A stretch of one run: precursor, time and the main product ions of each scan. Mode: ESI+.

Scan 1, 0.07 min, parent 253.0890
195.036 / 42; 168.984 / 15; 132.963 / 6; 126.937 / 5; 116.968 / 41; 108.927 / 24; 59.061 / 100

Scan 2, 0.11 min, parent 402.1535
402.154 / 6; 375.150 / 10; 374.147 / 100; 331.128 / 5; 330.120 / 3; 257.088 / 5; 241.095 / 15; 229.095 / 4; 212.069 / 5; 200.069 / 4; 198.052 / 4; 188.070 / 2; 173.021 / 12; 120.081 / 4; 118.065 / 3; 108.081 / 4; 105.070 / 5; 92.020 / 3; 89.060 / 3; 83.061 / 10; 70.053 / 15; 69.045 / 4

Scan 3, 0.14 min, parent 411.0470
321.897 / 4; 217.018 / 100; 180.124 / 4; 147.896 / 4; 106.955 / 3; 92.025 / 4; 92.020 / 12; 59.061 / 22

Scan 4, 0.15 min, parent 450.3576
355.767 / 7; 273.013 / 7; 267.336 / 7; 150.118 / 6; 149.023 / 30; 135.108 / 6; 60.082 / 100; 59.998 / 5; 59.061 / 57

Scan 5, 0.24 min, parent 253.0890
195.036 / 43; 168.984 / 13; 150.956 / 4; 132.963 / 6; 116.968 / 45; 108.927 / 21; 59.061 / 100

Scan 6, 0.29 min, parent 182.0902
182.090 / 73; 170.207 / 6; 140.991 / 33; 140.069 / 6; 134.996 / 11; 123.092 / 25; 116.986 / 53; 105.034 / 8; 98.984 / 46; 98.976 / 100; 92.021 / 31; 58.066 / 6

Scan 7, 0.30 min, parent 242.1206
242.120 / 100; 214.089 / 2; 205.029 / 2; 116.986 / 8; 106.065 / 27; 98.976 / 12; 92.022 / 8

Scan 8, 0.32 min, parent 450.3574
357.939 / 7; 318.049 / 6; 150.026 / 7; 149.024 / 28; 110.954 / 6; 105.966 / 7; 90.977 / 9; 60.082 / 100; 59.061 / 73

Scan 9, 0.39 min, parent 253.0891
195.036 / 39; 168.984 / 16; 150.956 / 2; 132.963 / 8; 126.937 / 4; 116.968 / 49; 108.927 / 25; 59.061 / 100

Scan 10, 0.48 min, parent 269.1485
269.148 / 38; 243.250 / 7; 242.137 / 77; 215.127 / 100; 209.021 / 9; 173.225 / 7; 160.084 / 16; 93.099 / 8; 93.071 / 8; 76.076 / 30; 72.908 / 7; 59.061 / 6; 56.050 / 31; 54.992 / 5

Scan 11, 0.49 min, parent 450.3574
275.187 / 8; 188.862 / 8; 150.027 / 9; 149.024 / 16; 92.023 / 16; 92.018 / 7; 60.082 / 100; 59.061 / 67; 53.982 / 6

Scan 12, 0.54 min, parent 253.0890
195.036 / 41; 168.984 / 14; 132.963 / 7; 126.937 / 3; 116.968 / 43; 108.927 / 20; 59.061 / 100

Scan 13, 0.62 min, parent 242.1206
242.120 / 100; 214.088 / 3; 197.155 / 2; 196.079 / 3; 116.986 / 4; 106.065 / 34; 98.976 / 15; 92.021 / 6; 90.977 / 2

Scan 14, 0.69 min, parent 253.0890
195.036 / 47; 168.984 / 16; 132.963 / 8; 126.937 / 5; 116.968 / 45; 108.927 / 22; 59.061 / 100

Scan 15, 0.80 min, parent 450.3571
402.783 / 6; 353.345 / 5; 323.173 / 5; 199.240 / 6; 149.023 / 20; 141.127 / 5; 61.086 / 4; 60.082 / 100; 59.061 / 45

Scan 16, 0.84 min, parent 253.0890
195.036 / 37; 168.984 / 15; 150.956 / 3; 132.963 / 6; 116.968 / 46; 108.927 / 24; 59.061 / 100

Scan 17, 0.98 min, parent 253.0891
195.036 / 47; 168.984 / 19; 132.963 / 8; 126.937 / 6; 116.968 / 43; 108.927 / 25; 92.023 / 2; 59.061 / 100

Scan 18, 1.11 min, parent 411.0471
284.128 / 4; 217.018 / 100; 155.009 / 4; 148.936 / 4; 92.021 / 14; 87.943 / 4; 80.948 / 4; 67.917 / 3; 67.887 / 3; 59.061 / 22; 55.925 / 3

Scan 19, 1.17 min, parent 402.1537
402.153 / 18; 375.149 / 12; 374.147 / 100; 364.096 / 3; 262.083 / 5; 257.089 / 4; 241.095 / 16; 231.801 / 3; 229.095 / 5; 216.062 / 5; 212.068 / 6; 200.069 / 7; 188.068 / 6; 173.020 / 7; 168.196 / 3; 120.081 / 3; 118.065 / 4; 92.021 / 14; 84.069 / 4; 83.061 / 7; 70.053 / 15; 69.045 / 4

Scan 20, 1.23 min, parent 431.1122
259.129 / 5; 237.083 / 72; 200.977 / 4; 195.036 / 82; 116.968 / 100; 90.977 / 11; 85.065 / 6

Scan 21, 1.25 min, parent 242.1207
242.120 / 100; 214.089 / 3; 196.079 / 3; 140.002 / 3; 116.986 / 3; 106.066 / 35; 98.976 / 13; 90.977 / 3; 81.895 / 3; 56.056 / 2

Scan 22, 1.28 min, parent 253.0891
195.036 / 40; 168.984 / 21; 150.955 / 3; 132.963 / 7; 126.937 / 3; 116.968 / 48; 108.927 / 28; 92.022 / 5; 59.061 / 100

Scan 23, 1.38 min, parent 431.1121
330.042 / 3; 309.382 / 3; 302.835 / 3; 294.878 / 4; 237.083 / 51; 195.036 / 78; 152.989 / 4; 134.979 / 4; 116.968 / 100; 109.975 / 3; 90.977 / 4; 85.065 / 4

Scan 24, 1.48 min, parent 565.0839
547.332 / 3; 372.057 / 3; 371.054 / 65; 353.043 / 3; 329.006 / 9; 310.996 / 7; 268.950 / 7; 195.036 / 100; 192.898 / 3; 159.015 / 4; 134.979 / 3; 133.086 / 8; 116.968 / 55; 89.060 / 13

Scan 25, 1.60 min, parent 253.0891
195.036 / 45; 168.984 / 30; 152.989 / 4; 150.955 / 7; 140.143 / 47; 140.069 / 4; 132.964 / 6; 126.937 / 7; 116.968 / 78; 108.927 / 31; 89.060 / 6; 81.045 / 5; 72.966 / 4; 61.093 / 3; 59.061 / 100; 58.066 / 47

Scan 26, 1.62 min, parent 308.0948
198.032 / 3; 196.040 / 2; 195.036 / 100; 134.979 / 3; 116.968 / 72; 114.066 / 24; 58.066 / 2

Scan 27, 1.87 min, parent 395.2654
395.267 / 11; 351.210 / 8; 350.207 / 100; 334.212 / 2; 319.184 / 4; 318.181 / 52; 292.202 / 3; 275.176 / 3; 235.107 / 2; 234.123 / 5; 140.143 / 2; 59.061 / 3; 58.066 / 5; 57.071 / 9

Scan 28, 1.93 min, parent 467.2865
451.261 / 12; 450.259 / 81; 393.083 / 3; 374.244 / 13; 367.204 / 7; 366.202 / 77; 348.191 / 3; 292.202 / 5; 283.148 / 6; 282.145 / 100; 264.134 / 4; 250.118 / 7; 181.060 / 5; 92.021 / 3; 89.060 / 7; 59.050 / 4; 57.071 / 43; 50.029 / 4

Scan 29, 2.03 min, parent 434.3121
434.312 / 14; 376.259 / 37; 302.186 / 3; 60.082 / 5; 59.061 / 100

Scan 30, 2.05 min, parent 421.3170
421.317 / 17; 377.262 / 11; 376.259 / 100; 302.186 / 10; 293.185 / 5; 292.201 / 5; 209.128 / 4; 57.071 / 4

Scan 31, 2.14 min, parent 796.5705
422.322 / 4; 421.317 / 41; 409.173 / 2; 377.261 / 8; 376.259 / 100; 302.186 / 5; 293.187 / 3; 133.086 / 5; 103.076 / 3; 89.060 / 15; 87.045 / 3; 73.029 / 2; 59.050 / 9

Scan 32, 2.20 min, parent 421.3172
421.317 / 19; 377.262 / 11; 376.259 / 100; 302.186 / 10; 293.185 / 4; 292.202 / 4; 209.129 / 3; 57.071 / 3

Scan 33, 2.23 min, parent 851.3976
438.197 / 8; 437.193 / 100; 303.120 / 2; 159.138 / 4; 145.122 / 2; 133.086 / 4; 103.076 / 5; 101.097 / 3; 89.060 / 15; 87.045 / 2; 59.050 / 13

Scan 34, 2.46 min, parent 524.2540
452.168 / 8; 451.164 / 100; 433.154 / 13; 395.102 / 22; 387.193 / 14; 377.091 / 10; 339.039 / 3; 331.130 / 32; 321.029 / 3; 313.119 / 3; 275.068 / 5; 231.077 / 4; 227.046 / 2; 181.026 / 3; 175.015 / 14; 165.031 / 11; 147.020 / 3; 135.020 / 2; 117.010 / 7; 83.050 / 11; 57.071 / 2

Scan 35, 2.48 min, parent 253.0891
210.121 / 7; 197.117 / 7; 195.036 / 45; 193.002 / 3; 168.984 / 19; 137.096 / 2; 132.963 / 7; 126.937 / 6; 116.968 / 45; 109.101 / 2; 108.927 / 28; 95.086 / 3; 92.021 / 6; 59.061 / 100; 57.071 / 3

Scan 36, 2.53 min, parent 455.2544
414.269 / 8; 413.264 / 16; 410.220 / 8; 408.122 / 2; 380.209 / 2; 212.047 / 2; 184.053 / 6; 183.020 / 6; 155.026 / 21; 119.086 / 9; 60.082 / 10; 59.061 / 100

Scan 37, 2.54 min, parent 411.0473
392.212 / 4; 381.212 / 3; 380.209 / 10; 356.232 / 4; 218.021 / 3; 217.018 / 100; 59.061 / 4; 59.050 / 4; 57.071 / 4

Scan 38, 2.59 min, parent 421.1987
421.199 / 100; 405.160 / 2; 393.437 / 1; 377.263 / 1; 376.259 / 44; 349.095 / 7; 302.187 / 2; 293.187 / 1; 293.035 / 1; 292.202 / 4; 209.129 / 1; 154.031 / 1; 140.026 / 2; 95.086 / 1; 92.023 / 1; 85.029 / 5; 81.070 / 1; 69.035 / 1; 60.082 / 2; 59.061 / 1; 57.071 / 4

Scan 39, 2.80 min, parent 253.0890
195.036 / 34; 168.984 / 13; 150.956 / 3; 132.963 / 5; 126.937 / 4; 116.968 / 43; 109.102 / 2; 108.927 / 22; 95.086 / 4; 92.020 / 2; 59.061 / 100

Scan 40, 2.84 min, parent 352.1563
352.156 / 20; 324.150 / 100; 281.133 / 20; 280.124 / 4; 266.108 / 10; 253.113 / 10; 239.097 / 8; 212.086 / 13; 191.097 / 13; 179.097 / 9; 162.071 / 12; 150.071 / 8; 148.056 / 9; 146.092 / 4; 138.071 / 11; 123.024 / 11; 109.101 / 4; 109.045 / 12; 105.070 / 5; 83.061 / 13; 81.070 / 4; 58.066 / 5

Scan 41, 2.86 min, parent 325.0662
325.066 / 24; 223.133 / 3; 215.047 / 20; 214.044 / 100; 213.050 / 5; 212.047 / 14; 187.053 / 15; 186.049 / 89; 186.021 / 5; 185.055 / 4; 185.018 / 29; 184.052 / 12; 183.021 / 3; 158.026 / 5; 157.023 / 33; 156.039 / 2; 155.026 / 10; 154.023 / 36; 152.026 / 5; 127.012 / 7

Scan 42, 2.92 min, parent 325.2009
283.154 / 8; 282.279 / 10; 265.143 / 17; 229.098 / 2; 224.136 / 5; 223.133 / 100; 215.047 / 8; 214.044 / 26; 212.047 / 4; 187.053 / 6; 186.049 / 22; 186.021 / 3; 185.017 / 8; 184.052 / 2; 173.036 / 2; 167.070 / 3; 157.023 / 8; 155.026 / 3; 154.023 / 8; 153.054 / 3; 149.096 / 2; 149.023 / 5

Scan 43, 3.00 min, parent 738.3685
545.343 / 3; 544.340 / 22; 184.073 / 100; 125.000 / 9; 104.107 / 2; 89.060 / 3; 86.097 / 15; 60.082 / 3

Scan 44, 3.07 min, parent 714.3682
521.344 / 3; 520.340 / 22; 185.077 / 2; 184.073 / 100; 125.000 / 7; 89.060 / 5; 86.097 / 12; 60.082 / 3; 59.050 / 4

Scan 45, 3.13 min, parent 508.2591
449.185 / 41; 243.018 / 34; 184.073 / 4; 165.031 / 12; 159.021 / 3; 147.021 / 5; 129.979 / 2; 117.010 / 42; 104.108 / 3; 101.029 / 2; 97.005 / 5; 83.050 / 18; 81.924 / 2; 60.082 / 15; 59.061 / 100; 57.071 / 3

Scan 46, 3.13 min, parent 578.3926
520.340 / 21; 184.073 / 100; 125.000 / 5; 104.107 / 4; 92.021 / 4; 86.097 / 12

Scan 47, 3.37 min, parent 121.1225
93.070 / 56; 93.045 / 39; 92.058 / 47; 65.039 / 32; 62.930 / 44; 61.029 / 36; 60.053 / 58; 60.045 / 57; 59.050 / 40; 53.003 / 100

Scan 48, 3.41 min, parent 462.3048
462.304 / 100; 183.072 / 17; 182.065 / 66; 139.059 / 15; 124.048 / 47; 110.033 / 8; 99.044 / 92; 95.022 / 28; 92.021 / 2; 71.050 / 4; 67.027 / 4

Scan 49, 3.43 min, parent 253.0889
195.036 / 47; 193.003 / 2; 168.984 / 14; 150.956 / 2; 132.963 / 8; 126.937 / 4; 116.968 / 42; 108.927 / 22; 92.019 / 2; 59.061 / 100

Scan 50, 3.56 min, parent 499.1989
499.198 / 18; 457.152 / 7; 250.984 / 8; 187.081 / 2; 186.078 / 40; 185.077 / 42; 184.073 / 100; 127.004 / 4; 126.003 / 2; 125.000 / 12; 104.107 / 3; 87.100 / 9; 86.097 / 23; 71.086 / 2; 60.082 / 5; 59.061 / 9; 57.070 / 2

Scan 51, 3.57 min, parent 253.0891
195.036 / 48; 168.984 / 17; 150.956 / 5; 132.963 / 6; 126.937 / 5; 123.117 / 2; 116.968 / 43; 108.927 / 25; 95.086 / 5; 92.022 / 3; 59.061 / 100

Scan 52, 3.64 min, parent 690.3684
497.343 / 2; 496.340 / 24; 184.073 / 100; 125.000 / 6; 86.097 / 11; 60.082 / 3

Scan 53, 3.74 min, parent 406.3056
406.304 / 78; 304.264 / 5; 263.084 / 5; 146.092 / 100; 128.082 / 5; 104.071 / 71; 89.060 / 4; 85.015 / 3; 73.029 / 4; 69.071 / 3; 55.055 / 3; 51.964 / 2

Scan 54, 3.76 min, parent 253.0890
195.036 / 45; 168.984 / 17; 150.955 / 2; 132.963 / 9; 126.937 / 4; 116.968 / 44; 108.927 / 25; 99.081 / 2; 95.086 / 2; 83.086 / 5; 81.070 / 5; 71.086 / 2; 69.071 / 2; 59.061 / 100

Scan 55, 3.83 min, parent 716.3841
522.355 / 23; 185.076 / 2; 184.073 / 100; 125.000 / 7; 104.107 / 2; 86.097 / 13; 60.082 / 2

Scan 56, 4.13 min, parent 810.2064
617.178 / 16; 616.281 / 2; 616.177 / 100; 615.166 / 4; 558.166 / 5; 557.163 / 37; 498.149 / 11; 184.074 / 2; 156.138 / 7; 98.097 / 2; 59.050 / 2

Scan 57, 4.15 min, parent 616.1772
616.177 / 100; 558.169 / 6; 557.164 / 47; 499.155 / 5; 498.150 / 31; 497.142 / 3; 206.980 / 2; 138.153 / 2; 126.829 / 1; 100.887 / 1; 89.060 / 5; 74.043 / 1; 71.086 / 1; 61.907 / 1; 59.050 / 2

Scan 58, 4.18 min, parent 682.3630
682.362 / 100; 638.308 / 9; 637.305 / 81; 582.243 / 7; 581.242 / 74; 526.186 / 3; 525.180 / 32; 469.116 / 10; 413.053 / 3; 393.087 / 23; 338.026 / 2; 337.024 / 43; 239.048 / 8; 175.016 / 2; 169.075 / 2; 147.117 / 17; 92.020 / 3; 83.050 / 14; 57.071 / 16

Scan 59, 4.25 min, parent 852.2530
852.254 / 8; 659.285 / 4; 617.180 / 13; 616.177 / 100; 558.167 / 7; 557.163 / 46; 499.155 / 2; 498.150 / 12; 217.018 / 13; 92.023 / 2; 61.908 / 2

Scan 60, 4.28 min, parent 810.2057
810.204 / 5; 617.179 / 15; 616.176 / 100; 615.178 / 2; 558.167 / 6; 557.163 / 44; 498.150 / 12; 61.907 / 2

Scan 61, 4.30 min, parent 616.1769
616.176 / 100; 558.165 / 5; 557.163 / 48; 499.155 / 3; 498.150 / 27; 497.142 / 2; 484.133 / 1; 61.907 / 3

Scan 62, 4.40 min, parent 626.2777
550.320 / 8; 549.317 / 8; 506.330 / 8; 505.329 / 11; 433.256 / 2; 432.248 / 42; 396.270 / 8; 239.002 / 2; 218.020 / 2; 217.038 / 3; 217.018 / 100; 89.060 / 3; 73.029 / 7

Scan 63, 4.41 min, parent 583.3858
297.123 / 14; 220.178 / 5; 219.174 / 100; 203.143 / 5; 163.111 / 2; 92.023 / 3; 89.060 / 2; 73.029 / 3

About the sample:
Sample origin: Homo sapiens
Mass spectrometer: Q-Exactive MS
Study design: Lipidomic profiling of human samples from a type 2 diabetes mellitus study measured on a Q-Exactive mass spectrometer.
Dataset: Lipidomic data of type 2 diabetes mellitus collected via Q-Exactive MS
